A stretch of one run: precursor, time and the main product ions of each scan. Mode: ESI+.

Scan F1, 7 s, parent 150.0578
89.057 ... 24
105.028 ... 100
105.953 ... 22
106.032 ... 30
116.971 ... 26

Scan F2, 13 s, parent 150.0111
95.042 ... 9
104.004 ... 6
105.029 ... 100
105.958 ... 13
106.028 ... 8
107.956 ... 11
122.025 ... 17
123.958 ... 8
132.002 ... 21
150.011 ... 60

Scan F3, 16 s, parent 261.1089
114.058 ... 6
140.073 ... 4
149.008 ... 7
160.997 ... 6
167.948 ... 5
177.091 ... 4
179.996 ... 7
186.980 ... 6
227.159 ... 7
237.012 ... 7
243.162 ... 4
261.105 ... 100

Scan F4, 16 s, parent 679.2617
292.010 ... 3
334.915 ... 2
337.107 ... 26
337.147 ... 3
338.105 ... 10
365.137 ... 100
366.140 ... 9
367.140 ... 2
367.164 ... 2
368.701 ... 2
420.968 ... 2
479.871 ... 3
488.397 ... 3
513.462 ... 2
523.521 ... 3
529.972 ... 3
550.455 ... 3
552.092 ... 3
563.924 ... 3
626.402 ... 2
631.548 ... 2

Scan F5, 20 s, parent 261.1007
124.081 ... 66
186.980 ... 86
213.966 ... 54
221.110 ... 100

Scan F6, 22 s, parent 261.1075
136.910 ... 6
143.101 ... 6
173.980 ... 7
182.982 ... 5
204.960 ... 6
209.971 ... 9
210.934 ... 8
224.982 ... 8
237.947 ... 6
238.938 ... 5
249.012 ... 5
261.111 ... 100

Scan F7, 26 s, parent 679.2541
276.962 ... 3
336.217 ... 3
337.105 ... 35
338.110 ... 11
365.135 ... 100
366.144 ... 32
367.143 ... 4
398.898 ... 3
428.136 ... 3
444.952 ... 3
454.957 ... 2
464.966 ... 3
466.968 ... 3
469.059 ... 2
477.333 ... 4
492.709 ... 4
511.363 ... 5
523.813 ... 3
543.203 ... 2
576.808 ... 3
587.392 ... 3
606.681 ... 3
610.966 ... 3
622.028 ... 6
623.073 ... 3
635.090 ... 3

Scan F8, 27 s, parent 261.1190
99.078 ... 67
151.954 ... 67
165.002 ... 53
197.995 ... 100
204.930 ... 50
209.064 ... 61
213.976 ... 56
223.044 ... 56
223.913 ... 56
236.894 ... 47
238.880 ... 58
254.897 ... 50
254.957 ... 44

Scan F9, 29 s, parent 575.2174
241.014 ... 4
259.082 ... 4
261.110 ... 30
262.114 ... 5
295.212 ... 6
296.996 ... 4
310.989 ... 6
334.099 ... 5
334.814 ... 6
337.103 ... 100
339.106 ... 4
362.985 ... 4
365.134 ... 73
366.137 ... 17
367.137 ... 5
392.966 ... 5
400.463 ... 7
422.871 ... 5
427.824 ... 5
437.047 ... 8
443.034 ... 5
483.413 ... 6
487.549 ... 5
490.806 ... 4
500.798 ... 5
539.266 ... 7

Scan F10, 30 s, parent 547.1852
233.080 ... 13
330.950 ... 2
337.105 ... 100
337.961 ... 2
338.106 ... 25
339.105 ... 7
425.989 ... 2
446.872 ... 3
480.818 ... 2
496.893 ... 2

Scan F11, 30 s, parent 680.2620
105.022 ... 2
337.106 ... 44
337.149 ... 3
338.106 ... 11
339.114 ... 7
356.283 ... 2
365.136 ... 100
365.218 ... 3
366.057 ... 3
366.142 ... 17
433.003 ... 5
466.957 ... 3
468.006 ... 2
495.549 ... 2
583.220 ... 3
597.465 ... 3
605.875 ... 3
646.083 ... 3

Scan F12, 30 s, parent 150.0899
105.030 ... 100
106.033 ... 47
107.035 ... 34
130.960 ... 19
150.087 ... 25

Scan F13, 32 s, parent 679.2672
115.029 ... 3
312.993 ... 3
334.810 ... 3
337.104 ... 51
338.109 ... 13
346.001 ... 5
365.137 ... 100
365.204 ... 2
366.139 ... 23
367.142 ... 2
373.957 ... 3
399.090 ... 2
407.065 ... 2
440.853 ... 3
473.896 ... 2
487.894 ... 3
491.032 ... 2
498.866 ... 3
499.146 ... 2
557.774 ... 3
577.728 ... 4
584.877 ... 3
603.922 ... 3
622.037 ... 3
631.487 ... 3

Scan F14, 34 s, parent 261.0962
99.980 ... 52
186.981 ... 67
193.993 ... 100
195.960 ... 65
199.007 ... 76
225.155 ... 37
228.944 ... 70
237.027 ... 35

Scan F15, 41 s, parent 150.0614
105.029 ... 45
110.006 ... 11
121.078 ... 10
122.024 ... 8
150.060 ... 100

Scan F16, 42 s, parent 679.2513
148.960 ... 3
233.082 ... 5
281.029 ... 3
337.057 ... 2
337.105 ... 35
338.035 ... 4
338.109 ... 13
365.135 ... 100
366.097 ... 3
366.144 ... 26
367.136 ... 4
374.767 ... 4
439.027 ... 3
439.092 ... 3
444.841 ... 3
461.995 ... 4
481.386 ... 4
513.799 ... 3
521.999 ... 3
530.741 ... 4
548.972 ... 2
567.327 ... 4
578.066 ... 3
589.014 ... 3
621.937 ... 5
627.388 ... 3
635.447 ... 3
666.841 ... 2

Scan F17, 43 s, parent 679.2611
243.091 ... 5
337.105 ... 60
338.103 ... 12
343.111 ... 6
361.965 ... 6
365.139 ... 100
366.136 ... 50
367.109 ... 5
394.837 ... 6
408.014 ... 6
459.925 ... 6
497.854 ... 6
502.990 ... 5
512.902 ... 6
525.920 ... 6
531.360 ... 6
558.876 ... 5
563.895 ... 9
565.878 ... 4
578.430 ... 6
581.023 ... 5
622.022 ... 7
648.839 ... 4

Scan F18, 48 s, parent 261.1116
85.061 ... 5
138.960 ... 5
145.004 ... 6
182.992 ... 5
189.033 ... 5
239.936 ... 5
257.948 ... 4
261.111 ... 100

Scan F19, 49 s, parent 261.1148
156.980 ... 76
164.984 ... 90
211.014 ... 86
234.992 ... 100

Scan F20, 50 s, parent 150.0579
105.030 ... 54
130.965 ... 14
150.059 ... 100

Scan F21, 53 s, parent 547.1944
233.080 ... 15
337.102 ... 100
338.110 ... 13
339.115 ... 5
391.921 ... 2
439.997 ... 2
456.943 ... 2

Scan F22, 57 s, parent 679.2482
91.033 ... 6
252.999 ... 2
336.124 ... 2
336.230 ... 2
337.070 ... 2
337.105 ... 42
337.694 ... 2
338.108 ... 9
344.021 ... 3
365.024 ... 3
365.135 ... 100
366.134 ... 20
367.142 ... 3
368.127 ... 2
369.131 ... 4
373.808 ... 3
382.862 ... 3
383.017 ... 3
387.058 ... 2
399.084 ... 2
420.794 ... 2
420.944 ... 2
483.494 ... 5
521.640 ... 3
531.571 ... 3
560.025 ... 2
566.195 ... 4
579.186 ... 3
586.951 ... 2
617.488 ... 3
637.767 ... 2
664.997 ... 2

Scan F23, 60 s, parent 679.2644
331.055 ... 4
336.991 ... 3
337.103 ... 42
338.107 ... 16
339.111 ... 3
365.066 ... 4
365.134 ... 100
366.137 ... 18
367.139 ... 6
436.784 ... 3
457.915 ... 4
465.012 ... 3
479.063 ... 3
487.710 ... 3
487.877 ... 4
491.057 ... 5
535.937 ... 5
539.318 ... 3
551.318 ... 5
598.045 ... 3
634.237 ... 4
637.339 ... 4

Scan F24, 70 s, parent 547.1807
105.027 ... 3
149.059 ... 2
163.075 ... 4
165.922 ... 2
226.860 ... 2
233.080 ... 13
234.078 ... 3
237.084 ... 4
292.873 ... 3
318.860 ... 4
320.928 ... 2
325.968 ... 3
327.050 ... 3
331.011 ... 2
337.106 ... 100
337.758 ... 2
338.108 ... 33
339.106 ... 8
354.941 ... 3
392.941 ... 2
412.412 ... 3
452.941 ... 3
460.815 ... 2
465.896 ... 3
469.037 ... 4
487.538 ... 3
501.593 ... 4
534.895 ... 2

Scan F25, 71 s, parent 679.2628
258.971 ... 2
303.992 ... 3
325.162 ... 4
337.105 ... 76
337.159 ... 3
338.076 ... 3
338.105 ... 6
339.111 ... 4
345.066 ... 4
362.177 ... 3
365.064 ... 3
365.136 ... 100
366.137 ... 21
367.142 ... 5
385.653 ... 4
407.017 ... 3
466.838 ... 3
469.494 ... 4
480.906 ... 4
491.078 ... 4
511.905 ... 3
520.426 ... 3
522.396 ... 4
526.895 ... 4
540.970 ... 5
557.970 ... 3
580.610 ... 4
591.700 ... 5
594.497 ... 4
608.037 ... 3
608.648 ... 3
667.864 ... 3

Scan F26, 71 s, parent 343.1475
105.030 ... 23
123.039 ... 4
162.815 ... 4
163.074 ... 100
164.076 ... 23
179.005 ... 4
189.026 ... 8
244.945 ... 4
246.056 ... 4
249.027 ... 5
257.938 ... 4
262.882 ... 6
267.056 ... 4
296.840 ... 5
323.226 ... 4
325.247 ... 6
341.259 ... 6

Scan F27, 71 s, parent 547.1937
233.075 ... 18
234.089 ... 6
300.983 ... 2
318.849 ... 2
321.001 ... 3
333.064 ... 2
334.396 ... 2
337.106 ... 100
338.051 ... 2
338.104 ... 30
347.028 ... 2
378.130 ... 2
384.385 ... 3
405.021 ... 2
418.404 ... 3
455.737 ... 2
469.047 ... 4
501.555 ... 2
501.930 ... 2
502.112 ... 2

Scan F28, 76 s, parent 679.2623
296.820 ... 4
332.976 ... 6
337.112 ... 32
338.112 ... 9
339.094 ... 5
362.106 ... 3
364.160 ... 6
365.136 ... 100
365.187 ... 4
366.145 ... 13
366.296 ... 4
367.129 ... 3
382.348 ... 6
399.072 ... 4
437.989 ... 5
464.952 ... 4
547.810 ... 4
556.853 ... 3
579.158 ... 3
646.902 ... 4

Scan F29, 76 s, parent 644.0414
268.941 ... 54
316.049 ... 69
333.160 ... 54
334.097 ... 100
391.932 ... 57
414.997 ... 46
430.762 ... 80
474.126 ... 66
474.985 ... 63
477.517 ... 71
497.082 ... 54
497.391 ... 51
497.867 ... 46
503.884 ... 89
504.193 ... 54
517.910 ... 74
526.802 ... 57
537.962 ... 89
547.757 ... 54
548.938 ... 63
551.197 ... 77
552.931 ... 49
560.949 ... 69
564.497 ... 49
582.244 ... 51
602.175 ... 54

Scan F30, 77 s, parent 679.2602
154.935 ... 2
233.068 ... 3
295.051 ... 2
302.937 ... 3
337.106 ... 35
337.879 ... 3
338.108 ... 6
340.111 ... 3
365.134 ... 100
366.144 ... 24
367.137 ... 3
368.393 ... 3
383.146 ... 3
421.216 ... 3
444.482 ... 2
464.836 ... 2
470.113 ... 3
473.938 ... 3
484.872 ... 2
486.746 ... 3
491.988 ... 3
493.052 ... 3
534.740 ... 2
544.825 ... 3
582.764 ... 4
622.044 ... 5
636.828 ... 3

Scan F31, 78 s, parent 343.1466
105.028 ... 24
163.073 ... 100
164.076 ... 21
196.995 ... 7
202.123 ... 5
237.009 ... 3
260.023 ... 7
261.866 ... 5
268.962 ... 5
271.885 ... 4
281.074 ... 3
291.011 ... 4
302.989 ... 3
341.193 ... 4

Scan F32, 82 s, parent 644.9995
149.056 ... 68
311.197 ... 29
323.825 ... 38
333.205 ... 24
337.073 ... 26
337.099 ... 51
392.973 ... 29
427.029 ... 30
427.878 ... 37
450.704 ... 21
469.058 ... 36
503.757 ... 30
513.918 ... 32
521.181 ... 21
533.978 ... 26
543.955 ... 24
557.756 ... 25
603.025 ... 38
643.341 ... 24
645.007 ... 100

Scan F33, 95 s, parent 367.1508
233.072 ... 3
277.038 ... 3
286.889 ... 2
292.967 ... 2
308.922 ... 2
312.029 ... 5
313.370 ... 3
325.866 ... 2
365.091 ... 6
365.137 ... 100

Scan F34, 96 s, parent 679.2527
163.076 ... 5
328.185 ... 4
337.105 ... 58
338.101 ... 9
341.085 ... 3
348.999 ... 3
365.137 ... 100
365.273 ... 4
366.139 ... 17
367.146 ... 7
371.091 ... 3
399.086 ... 3
405.023 ... 3
431.335 ... 3
455.455 ... 3
465.950 ... 3
501.907 ... 4
516.822 ... 5
520.261 ... 3
521.971 ... 3
554.338 ... 4
568.943 ... 4
571.453 ... 5
595.261 ... 4
601.099 ... 3

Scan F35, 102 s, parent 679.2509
243.098 ... 4
287.876 ... 3
337.108 ... 44
338.109 ... 15
344.155 ... 3
365.082 ... 3
365.137 ... 100
366.138 ... 36
367.083 ... 4
367.145 ... 3
390.154 ... 3
432.820 ... 3
442.996 ... 6
521.499 ... 3
548.915 ... 4
550.471 ... 4
568.586 ... 7
573.704 ... 3
600.934 ... 4
607.041 ... 3
608.031 ... 3
612.409 ... 4
622.039 ... 3
622.451 ... 6
623.031 ... 3

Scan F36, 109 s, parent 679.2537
281.012 ... 4
283.002 ... 5
337.105 ... 34
338.108 ... 9
338.145 ... 6
340.402 ... 4
358.404 ... 3
364.667 ... 3
365.134 ... 100
365.273 ... 3
366.133 ... 16
367.142 ... 13
375.002 ... 4
421.022 ... 3
443.000 ... 5
461.098 ... 4
472.903 ... 3
500.951 ... 4
527.988 ... 3
534.763 ... 4
553.906 ... 4
561.314 ... 4
574.956 ... 4
581.007 ... 4
622.034 ... 3
629.694 ... 3
636.167 ... 3

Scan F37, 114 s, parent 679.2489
163.074 ... 2
288.964 ... 2
295.094 ... 2
337.104 ... 42
338.105 ... 11
365.139 ... 100
366.135 ... 22
367.137 ... 6
367.180 ... 4
446.231 ... 2
452.913 ... 4
456.999 ... 3
478.667 ... 2
531.876 ... 3
532.887 ... 3
574.723 ... 2
589.144 ... 3
601.162 ... 2
625.957 ... 3
677.171 ... 3

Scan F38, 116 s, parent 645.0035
95.043 ... 67
149.056 ... 40
205.114 ... 43
243.005 ... 60
250.940 ... 50
306.105 ... 55
311.180 ... 67
337.100 ... 90
365.104 ... 43
417.799 ... 38
425.879 ... 50
434.841 ... 57
450.996 ... 62
475.542 ... 74
481.430 ... 50
489.283 ... 55
489.332 ... 45
501.578 ... 100
518.481 ... 71
522.958 ... 60
558.920 ... 43
564.501 ... 50
568.833 ... 38
569.281 ... 55
583.024 ... 62

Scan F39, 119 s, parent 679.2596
107.025 ... 3
165.020 ... 4
203.066 ... 3
299.156 ... 3
337.032 ... 2
337.106 ... 56
338.104 ... 17
365.137 ... 100
366.141 ... 33
366.254 ... 4
367.115 ... 3
367.163 ... 5
369.359 ... 4
389.093 ... 3
481.057 ... 3
512.927 ... 2
516.804 ... 6
522.936 ... 4
532.269 ... 4
533.911 ... 3
562.995 ... 3
566.033 ... 3
573.460 ... 4
575.615 ... 3
576.480 ... 4
591.721 ... 3
592.561 ... 2
598.033 ... 3
598.579 ... 3
610.945 ... 3
636.836 ... 3
676.320 ... 3

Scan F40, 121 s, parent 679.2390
239.906 ... 3
337.106 ... 44
338.111 ... 18
339.117 ... 5
350.095 ... 2
365.136 ... 100
366.142 ... 16
366.187 ... 2
367.142 ... 3
372.084 ... 3
440.995 ... 2
443.914 ... 3
477.546 ... 2
479.232 ... 2
481.730 ... 2
506.958 ... 2
518.784 ... 3
537.797 ... 3
546.131 ... 3
546.835 ... 2
559.991 ... 2
588.018 ... 3
594.436 ... 2
617.012 ... 4
622.038 ... 2

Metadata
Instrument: maXis
Run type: blank
Project: DrugMetabolism
Tags: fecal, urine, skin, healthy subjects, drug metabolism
